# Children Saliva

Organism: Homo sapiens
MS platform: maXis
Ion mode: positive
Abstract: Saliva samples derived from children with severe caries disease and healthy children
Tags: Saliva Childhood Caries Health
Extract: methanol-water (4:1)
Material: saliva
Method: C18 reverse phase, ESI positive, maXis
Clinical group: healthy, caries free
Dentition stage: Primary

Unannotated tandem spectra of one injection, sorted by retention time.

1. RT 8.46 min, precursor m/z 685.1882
101.0710 17
177.1110 18
207.0338 46
223.0673 44
225.0459 24
266.9998 52
281.0503 35
285.0190 22
293.1732 18
299.0588 17
355.0709 100
356.0702 37
359.0259 26
371.0959 66
372.1053 20
373.1228 18
415.0608 18
429.0890 82
430.0765 38
434.8637 23
445.1178 59
683.4355 30

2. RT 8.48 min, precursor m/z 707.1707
226.0424 18
226.0603 13
236.0131 13
268.9983 16
269.8184 10
285.2404 12
299.0627 14
302.0517 12
341.0204 12
343.0252 11
357.0632 18
361.0261 21
375.1060 12
428.1684 13
446.1482 16
447.1173 14
501.1341 11
520.4824 11
571.3637 14
603.3323 11
660.0153 10
707.1661 100

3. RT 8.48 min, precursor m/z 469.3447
109.1009 7
151.1443 3
219.1738 3
220.0712 3
227.0844 5
228.0865 3
239.1134 3
245.0937 25
246.0957 3
257.2069 3
265.1367 2
301.1567 100
302.1603 16
303.1579 4
354.2789 3
371.3641 2
425.3481 3
429.2999 3
432.4271 2
466.4255 2
467.2460 3
469.3468 83

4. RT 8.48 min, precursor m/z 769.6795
164.9872 6
165.0054 8
179.0000 23
179.9957 13
180.9831 14
194.9974 16
197.0123 6
199.9857 7
203.0033 8
210.9872 7
213.0063 15
214.9814 9
236.0182 6
247.0155 6
268.2494 7
281.1052 9
340.2436 7
425.3352 6
449.2852 6
754.1299 8
768.1400 10
769.6788 100

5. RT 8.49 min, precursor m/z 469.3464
99.0807 2
137.1364 2
153.1772 2
161.0991 2
189.0312 3
190.0342 4
201.0767 3
211.1038 2
214.1317 2
227.0887 2
245.0956 17
283.1430 2
301.0967 2
301.1568 58
301.2525 2
302.1600 8
428.3612 2
429.2742 2
467.3216 2
467.3485 3
467.3890 3
469.3460 100

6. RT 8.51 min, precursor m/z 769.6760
163.9658 6
164.9870 7
165.9864 8
179.0012 41
179.9997 27
183.0665 6
197.0060 11
213.0062 13
214.9847 11
228.9978 12
243.8482 8
250.0784 10
281.1041 11
401.1848 7
432.2674 8
449.2936 7
462.2411 6
611.0343 9
709.5721 7
767.1293 13
767.5421 9
769.6725 100

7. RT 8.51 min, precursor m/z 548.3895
177.0192 49
251.0492 100
253.2553 44
264.0455 39
282.2695 47
283.0755 60
299.3049 49
329.2913 51
362.3037 48
379.3161 48
391.2133 59
392.2075 45
445.3497 40
474.4301 43
475.4440 43
487.3212 59
491.3323 51
507.3443 42
527.4066 52
545.3367 49
545.4587 44
545.5173 52

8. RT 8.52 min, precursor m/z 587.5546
95.0866 4
123.1151 13
166.0388 5
173.1292 4
183.9898 3
207.0923 5
225.1470 3
235.2367 4
270.1792 4
430.3970 3
448.4099 13
449.3507 4
449.4299 3
466.0199 3
493.3181 3
514.4646 14
515.4507 9
516.4752 8
521.3339 3
555.4112 3
585.3684 5
587.5501 100

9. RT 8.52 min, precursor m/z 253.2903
172.0752 86
186.1030 67
195.1355 100
212.2312 19

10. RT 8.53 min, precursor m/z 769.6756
164.9904 18
165.9827 15
175.0950 9
178.9977 30
181.9883 9
194.9954 24
197.0099 16
210.9910 7
213.0058 12
219.0359 9
228.9970 10
247.0052 10
247.1342 8
253.0177 8
263.0922 14
267.0899 13
307.1052 10
417.2848 12
766.8126 8
767.1450 28
768.1269 20
769.6763 100

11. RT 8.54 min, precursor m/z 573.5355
123.1183 11
177.0966 5
180.1082 4
194.1253 4
302.0888 4
345.1545 5
401.2164 13
408.4156 5
434.4006 10
435.4055 4
457.2853 7
500.4422 28
501.4504 5
502.4580 17
503.4731 5
513.3479 10
514.3601 4
519.4444 4
535.3380 4
570.3857 4
571.5131 4
573.5362 100

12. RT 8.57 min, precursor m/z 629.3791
124.0846 97
125.0787 50
237.0657 52
268.0048 44
291.2209 50
292.2182 70
347.2973 60
353.2679 63
369.0683 52
385.2242 48
401.1871 64
427.3040 44
442.2947 44
463.2639 49
510.3669 62
543.3584 58
567.3680 100
580.5986 49
590.3848 64
611.3892 46
612.4760 50
627.5659 46

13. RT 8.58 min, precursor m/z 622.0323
109.0822 10
124.0856 12
153.1027 9
193.0194 9
223.9381 8
225.9213 8
226.9169 8
245.9238 7
248.9133 7
250.9114 8
286.2245 7
352.9611 8
373.9651 7
374.0124 9
393.9821 7
512.3048 9
558.0269 9
579.3508 10
581.3785 9
607.4047 7
619.4630 20
622.0244 100

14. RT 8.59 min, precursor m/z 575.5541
123.1159 8
168.0968 2
177.1627 2
179.1761 2
187.1108 3
275.2707 3
318.1278 2
319.2213 7
436.4159 4
437.4124 2
438.3976 2
451.3589 3
457.4719 2
500.4507 11
501.4525 8
502.4578 24
503.4525 5
513.3406 2
517.3481 3
518.3501 2
573.5334 30
575.5507 100

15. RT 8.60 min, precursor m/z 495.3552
109.1061 20
120.9959 25
137.0947 23
177.1658 21
182.1579 22
222.1113 20
223.1069 26
226.1456 29
237.1300 100
238.1304 28
309.1478 94
309.1989 21
311.1592 19
327.1564 22
354.2678 20
379.3320 19
453.7943 29
475.4500 29
479.4761 22
493.3287 32
493.4051 21
495.3552 34

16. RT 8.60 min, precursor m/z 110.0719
87.0004 19
110.0700 100

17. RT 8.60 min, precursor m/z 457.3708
95.0866 12
126.1404 13
141.1673 12
189.1276 13
191.1415 16
203.1782 28
251.1440 13
263.2000 13
273.2230 16
285.2287 11
289.1899 21
299.2314 16
313.2187 17
343.2841 12
373.2690 14
395.3206 11
409.3546 11
417.3167 12
436.4398 13
455.2747 13
455.4022 17
457.3755 100

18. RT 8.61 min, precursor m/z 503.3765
104.9982 100
123.0135 29
139.1494 20
139.1691 16
140.0681 17
167.1774 15
171.0176 15
208.1112 20
218.1384 18
223.1298 15
245.1571 48
291.1968 20
335.1271 22
345.2157 35
391.1934 16
400.9842 16
416.2952 17
457.3729 19
460.3700 22
461.1605 17
500.4119 26
501.3506 68

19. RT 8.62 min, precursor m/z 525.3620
95.0942 13
125.1344 11
135.1160 9
179.1040 9
186.0256 8
209.1585 14
249.1452 10
253.2591 9
285.1501 13
292.1427 9
313.1750 16
315.1934 10
349.0453 13
350.3039 9
437.3489 9
439.3004 8
479.3480 16
509.4249 10
523.3440 9
523.3938 11
523.4931 12
525.3597 100

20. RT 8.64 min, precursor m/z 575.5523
123.1187 15
155.1003 2
289.0963 3
333.1742 2
345.1619 5
360.0349 2
363.1707 10
402.2320 2
436.4143 4
446.4144 2
471.3699 2
475.3042 3
500.4509 9
502.4629 17
503.4616 3
515.3343 4
535.3299 3
536.3098 2
536.3921 3
537.3021 4
573.5303 27
575.5490 100

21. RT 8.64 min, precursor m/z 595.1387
207.0381 35
223.0667 24
225.0408 22
225.0564 16
239.0962 15
267.0081 16
268.0009 20
281.0513 100
282.0557 18
297.0847 56
298.0891 14
299.0638 81
300.0587 37
301.0549 25
355.0692 91
356.0054 13
356.0733 61
371.1053 14
373.0803 18
516.3210 16
593.4344 12
593.5803 15

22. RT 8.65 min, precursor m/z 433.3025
117.9583 15
127.1506 16
149.1329 15
164.9842 16
179.0048 15
180.9776 13
214.9830 12
229.0001 13
247.0035 15
268.1049 12
296.8199 13
307.2426 12
317.3152 14
341.3033 14
358.3184 13
393.2984 12
416.1707 14
417.3727 16
418.3836 13
431.1840 29
431.3826 22
433.2988 100

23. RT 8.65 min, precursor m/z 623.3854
190.9356 16
248.9167 13
274.9287 18
288.9311 17
289.2180 13
352.9507 13
355.0714 16
359.0731 17
399.1379 14
476.2890 16
511.2612 34
512.2651 28
513.2486 17
567.3276 17
581.3074 13
581.3763 100
582.3901 48
583.3901 22
620.1030 20
621.1111 21
621.4800 20
623.3856 60

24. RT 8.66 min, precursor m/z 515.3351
104.9936 3
123.1147 4
176.0836 2
207.2079 4
231.0796 3
241.2159 4
251.0489 4
253.0432 5
307.1133 8
308.1052 3
341.3053 6
345.1671 3
347.1584 3
363.1703 9
401.2248 3
419.2328 11
457.2857 3
475.3030 7
493.2608 3
513.3940 3
513.4357 3
515.3353 100

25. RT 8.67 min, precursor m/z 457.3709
102.9842 34
104.9996 14
111.1153 80
120.9949 71
121.1036 15
123.1181 15
125.1359 27
147.1148 19
155.1452 16
167.1731 19
169.1930 15
239.2361 14
271.1605 13
289.1823 38
291.1481 14
399.2578 13
400.2566 18
415.3457 21
455.3075 28
455.3790 40
455.4417 25
457.3741 100

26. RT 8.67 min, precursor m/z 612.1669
191.0016 22
209.1536 16
223.0636 57
225.0443 40
232.9528 17
281.0540 22
283.0277 20
284.0297 18
285.0064 24
297.0834 100
298.0859 21
299.0644 89
313.1778 22
325.2498 19
355.0697 41
356.0714 38
371.1047 41
427.2405 19
474.9992 20
573.5041 16
610.4512 22
610.5751 23

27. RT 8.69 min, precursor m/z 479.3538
103.9855 9
121.1000 10
179.1788 11
200.1705 9
204.0776 12
209.1931 11
244.1762 11
245.1897 8
275.2903 9
279.2607 11
293.2851 10
303.2575 11
309.0963 9
312.1707 13
319.1370 8
365.1733 12
421.2208 10
437.3242 8
440.3589 9
443.4117 11
477.4080 10
479.3523 100

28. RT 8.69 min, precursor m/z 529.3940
85.1039 14
97.1006 25
109.1042 13
124.0858 17
153.1277 14
157.0248 17
157.0925 20
165.1636 18
199.1745 13
269.1609 13
279.2112 13
325.1844 17
418.1832 14
445.3051 13
471.3951 17
512.4710 15
526.4633 15
527.3146 16
527.3508 20
527.3945 14
527.4323 13
529.3956 100

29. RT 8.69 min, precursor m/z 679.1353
107.9699 17
135.1024 19
151.1512 17
180.9892 23
185.1150 19
197.1531 15
288.0427 22
289.1905 18
299.0687 15
364.1622 13
371.0991 32
391.3059 19
439.1739 17
440.1679 13
441.2928 14
459.3054 14
477.0147 13
582.0986 24
625.6536 13
675.4547 13
677.5024 19
679.1321 100

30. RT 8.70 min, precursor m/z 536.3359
124.0940 42
151.1498 49
185.1496 36
209.0239 44
234.1137 36
271.0486 42
281.2938 65
282.2757 100
299.2982 38
309.1012 79
313.1436 54
321.1167 41
365.1702 43
365.3454 41
366.1738 40
367.1945 34
369.2122 46
383.1792 39
419.2307 41
476.0692 39
477.2943 64
482.2823 40

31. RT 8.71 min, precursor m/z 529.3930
95.0876 9
97.1002 17
105.0033 12
105.9997 12
106.9979 12
109.0985 11
111.0789 12
124.0963 11
125.1329 12
165.1644 18
167.1815 12
272.1754 17
291.2018 11
293.2040 10
326.1993 10
361.1955 13
434.4029 9
492.4913 12
501.2952 10
511.5030 9
527.4323 11
529.3926 100

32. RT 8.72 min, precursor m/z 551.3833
109.0992 9
121.0063 7
205.0375 7
209.1227 10
212.1390 8
237.1460 9
257.1923 9
261.0941 6
279.2142 7
294.2342 7
311.1694 8
312.2062 7
313.1892 15
336.3205 7
471.9761 8
512.9874 8
535.3574 7
535.4325 23
549.3500 10
549.4136 11
549.5366 20
551.3771 100

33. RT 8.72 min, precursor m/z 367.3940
97.1025 32
99.1190 58
101.0644 32
109.0981 48
111.1139 37
125.1006 35
126.1357 26
137.1342 32
137.1473 38
139.1456 57
187.1504 34
199.1469 30
200.1645 47
259.2500 24
259.2708 24
284.2961 48
285.2586 31
349.3434 34
349.3911 23
365.1901 25
365.3366 100
367.3897 27

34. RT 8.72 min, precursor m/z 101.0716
100.0771 10
101.0723 100

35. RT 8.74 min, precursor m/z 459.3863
109.1031 10
113.1309 7
125.1289 7
127.1491 8
169.2177 6
175.1466 6
179.1787 10
189.1652 8
191.1763 8
225.1443 7
236.1475 8
241.2130 13
271.1662 9
273.2011 6
291.1930 16
337.0500 7
379.3542 6
441.3578 10
443.3924 7
457.3485 16
457.3987 12
459.3842 100

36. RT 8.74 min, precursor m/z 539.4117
95.0844 5
111.1144 5
115.0836 5
212.2106 5
223.0635 8
264.2005 6
273.1602 5
281.2893 9
282.2784 35
283.2906 10
299.1993 14
299.2988 9
429.2525 7
485.3292 5
499.2747 9
499.4179 5
501.3222 7
537.3205 6
537.3972 9
537.4486 10
537.5339 14
539.4088 100

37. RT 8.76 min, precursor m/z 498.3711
159.0206 38
160.0208 3
215.0833 100
216.0871 15
271.1454 48
272.1503 12
312.1704 4
383.2686 5
439.3341 39
440.3381 13
480.3555 2

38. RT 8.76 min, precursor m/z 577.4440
95.0863 4
123.1165 8
127.1501 4
251.0426 4
307.1018 3
321.2406 3
362.3182 3
388.1563 3
419.2410 3
437.4142 6
448.3903 3
475.2936 8
476.3015 3
484.4459 4
502.4590 22
503.4678 10
520.3521 9
541.4849 3
557.4498 7
559.4602 3
575.5534 77
577.4446 100

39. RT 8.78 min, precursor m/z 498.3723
121.0125 2
157.0719 2
159.0208 40
196.1667 2
215.0823 100
216.0863 6
229.1015 3
233.0949 3
256.1097 5
271.1450 50
272.1467 5
273.1493 2
300.2548 2
383.2683 3
439.3321 41
440.3357 16
441.3362 2
459.4495 2

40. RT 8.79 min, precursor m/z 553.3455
101.0692 3
153.1238 3
175.1534 4
245.2252 3
257.2107 5
299.2559 4
354.8981 3
355.2851 19
356.2754 5
406.3724 3
441.2150 5
494.4224 4
497.2784 100
498.2868 24
499.2854 7
537.4489 29
538.2975 4
538.4583 8
538.5247 3
550.6310 9
551.3772 15
551.6223 3

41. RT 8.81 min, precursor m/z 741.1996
149.0456 14
221.0847 22
225.0436 11
239.0946 15
281.0517 64
282.0495 11
283.0351 10
299.0609 100
300.0607 26
301.0598 21
326.9676 20
341.0154 19
355.0696 31
359.0267 28
360.0310 12
415.0349 26
429.0880 62
430.0910 22
431.0842 13
503.1055 84
504.1078 44
505.1017 20

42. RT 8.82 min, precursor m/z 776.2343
223.0612 29
224.0617 16
266.9971 26
281.0514 30
285.0100 23
297.0816 21
299.0601 40
341.0164 23
355.0677 86
356.0718 36
357.0649 18
359.0301 23
360.0301 14
371.1002 100
372.1023 53
373.0986 33
429.0845 19
445.1180 49
446.1196 25
447.1173 19
503.1072 20
776.2439 15

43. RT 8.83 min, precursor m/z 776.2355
207.0303 18
223.0602 44
266.9961 49
268.0000 16
281.0509 19
297.0785 36
299.0609 52
300.0651 30
341.0193 31
355.0695 96
357.0690 20
371.1015 100
372.0998 33
373.0949 56
429.0845 49
430.0905 19
445.1224 82
446.1204 34
503.1087 22
520.1315 16
742.1928 17
776.2289 28

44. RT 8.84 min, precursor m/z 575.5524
97.0594 8
123.1149 9
138.0995 6
157.0289 7
174.0885 6
257.2141 7
264.2135 7
285.2513 7
307.1045 7
321.2641 6
435.4294 8
436.4193 11
458.4367 7
500.4349 12
501.4365 10
502.4644 28
503.4649 17
539.4387 7
573.4399 7
573.4756 8
573.5284 31
575.5475 100

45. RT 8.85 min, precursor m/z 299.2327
83.0971 17
88.0352 16
113.0373 17
126.1381 15
153.0718 13
177.0779 27
221.1827 19
256.2306 100
256.2804 5
257.2289 30
263.2386 13
279.2155 14
299.2289 21

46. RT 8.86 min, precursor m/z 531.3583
101.0750 5
127.1505 4
141.1502 4
157.1322 2
184.1729 3
195.1445 2
249.0665 2
251.0488 2
257.2298 3
274.1143 3
281.1026 2
351.1332 3
363.1483 3
363.2239 3
449.2990 3
473.4376 3
497.4066 3
507.0952 2
529.3304 3
529.3944 5
529.4506 17
531.3571 100

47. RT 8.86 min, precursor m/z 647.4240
88.0452 5
159.1236 5
179.0037 4
191.1770 5
233.1095 4
249.1520 6
345.0824 4
348.1320 4
367.1103 11
380.2994 4
423.1695 23
424.1678 10
429.2152 4
479.2342 14
480.2315 5
535.2986 21
607.3749 5
609.4267 5
644.4666 4
645.3700 7
645.4658 7
647.4208 100

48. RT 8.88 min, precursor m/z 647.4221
101.0694 8
181.9755 8
218.0481 11
239.1768 9
245.1361 11
251.0134 10
301.1005 13
307.1144 8
322.2172 8
367.1016 10
441.2171 8
480.2409 15
481.2406 14
489.2643 8
538.2647 8
593.3676 9
644.4814 13
645.3672 37
645.4664 15
645.5134 10
645.6128 16
647.4269 100

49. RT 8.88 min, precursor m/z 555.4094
101.0719 15
110.0695 21
137.1422 21
141.0248 25
165.1670 26
179.1743 22
185.1337 20
256.2217 30
257.2151 21
325.2528 20
341.2571 22
349.3504 14
384.3310 15
387.2034 17
503.3254 20
508.4739 24
522.3781 17
535.4586 17
536.4952 16
552.3859 16
553.3912 49
555.4098 100

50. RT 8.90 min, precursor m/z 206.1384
107.0878 15
124.0758 14
162.0897 16
170.1195 15
188.0746 7
188.1292 10
189.1262 12
190.1591 17
206.1360 100

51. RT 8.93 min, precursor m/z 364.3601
83.0842 8
95.0840 8
97.1028 2
98.0964 4
123.1156 9
125.1339 8
127.1532 11
138.1346 11
193.2006 5
195.2075 7
212.2008 6
239.1268 6
255.8711 7
267.2639 10
280.2968 8
284.2888 12
284.9040 5
296.2934 7
345.3588 6
362.3407 5
364.3572 100

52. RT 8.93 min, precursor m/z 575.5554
113.0937 12
123.1203 10
133.0817 11
153.1653 12
213.2332 11
226.2170 10
250.2593 10
305.1360 14
364.2213 10
499.2780 12
502.4353 12
502.4692 14
503.4391 9
515.3862 9
529.3710 30
530.3809 13
531.4065 21
573.4091 12
573.4559 18
573.5344 41
573.5835 9
575.5518 100

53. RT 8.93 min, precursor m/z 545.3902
89.0234 42
99.1185 25
105.0005 24
114.1353 30
169.1926 36
174.1199 19
183.1690 19
195.2092 19
271.1663 23
287.1791 20
289.1836 100
290.1949 19
303.1711 27
307.1928 30
317.2040 18
321.0716 19
330.2101 21
361.1760 19
402.3676 19
542.4005 20
542.4868 22
543.4274 20

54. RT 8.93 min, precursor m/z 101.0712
101.0714 100

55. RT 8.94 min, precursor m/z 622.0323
97.0990 7
109.1119 11
145.1026 8
175.0381 9
231.0733 7
244.9218 7
291.9317 9
311.9525 8
316.9445 11
320.2796 6
329.2918 7
332.9454 7
335.2209 29
337.2755 9
403.3923 8
417.2440 7
455.9854 14
558.0256 12
567.3198 7
619.4796 11
619.5337 8
622.0287 100

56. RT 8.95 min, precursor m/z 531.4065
83.0856 11
104.9991 51
115.0211 10
124.1154 9
167.0898 13
169.1872 12
177.0222 15
219.1311 13
241.2126 20
273.1894 27
303.1760 12
305.1165 10
345.2140 18
363.2201 100
364.2280 19
365.2212 13
417.2532 11
418.2547 16
473.3254 13
496.5106 14
528.7103 14
529.3458 15

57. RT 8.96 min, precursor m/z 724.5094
382.1346 8
399.1369 8
437.1895 14
455.1951 10
456.1958 8
465.2518 8
493.2491 26
495.2651 9
511.2611 12
512.2625 7
549.3152 19
567.3245 19
605.3770 20
606.3832 9
623.3883 23
624.3903 19
661.4354 24
662.4338 13
679.4503 100
680.4497 39
681.4503 8
724.5057 92

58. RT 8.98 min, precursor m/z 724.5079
251.0457 9
339.0783 9
437.1872 22
439.1934 10
455.1989 22
465.2502 11
493.2472 48
494.2539 9
511.2584 22
512.2586 12
549.3130 25
567.3212 21
605.3754 26
606.3746 14
623.3879 31
624.3867 14
661.4407 32
662.4285 22
679.4470 87
680.4487 50
681.4506 12
724.5031 100

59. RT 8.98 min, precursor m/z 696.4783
165.1159 31
166.0969 27
239.2346 10
399.1394 10
439.2006 12
493.2577 11
495.2649 10
511.2540 18
550.3184 23
553.3896 10
567.3215 18
569.3237 12
606.3695 11
623.3813 12
679.4487 100
680.4629 42
693.1335 74
693.5502 19
693.6195 11
694.1347 53
694.1779 27
694.5803 12

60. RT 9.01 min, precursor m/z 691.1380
163.1005 5
223.0618 4
225.0564 4
281.0474 4
282.0549 4
297.0831 3
299.0593 7
301.0557 5
313.1716 3
355.0722 5
356.0691 4
357.0658 7
358.0638 4
373.0971 7
374.0768 4
375.0838 4
431.0969 4
553.3892 6
554.3969 4
688.1833 5
689.1810 6
691.1364 100

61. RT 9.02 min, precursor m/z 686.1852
208.0384 12
223.0628 56
225.0395 31
225.0657 19
266.9970 24
267.9990 22
281.0484 30
282.0574 14
285.0077 23
297.0816 28
299.0584 51
301.0642 11
341.0138 12
355.0687 100
356.0711 34
357.0669 14
359.0325 13
371.1005 70
372.1013 20
373.0989 14
429.0907 10
686.1788 58

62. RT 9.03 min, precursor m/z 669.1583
207.0287 27
208.0279 10
223.0618 15
224.0803 8
225.0450 16
266.9971 15
281.0543 14
282.0461 8
283.0300 9
284.0289 7
285.0089 18
297.0811 18
299.0613 40
300.0571 13
355.0695 100
356.0696 35
357.0715 23
371.1025 73
372.1031 43
373.0977 16
429.0842 13
445.1138 7

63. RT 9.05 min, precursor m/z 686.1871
207.0320 40
223.0624 42
224.0666 23
225.0558 17
226.0401 17
265.0185 15
266.9983 40
281.0514 57
285.0111 29
286.0070 18
297.0868 24
299.0627 52
300.0696 20
341.0181 20
355.0706 100
356.0681 48
357.0692 46
371.1064 61
372.0981 60
373.0928 22
375.0855 21
429.0986 16
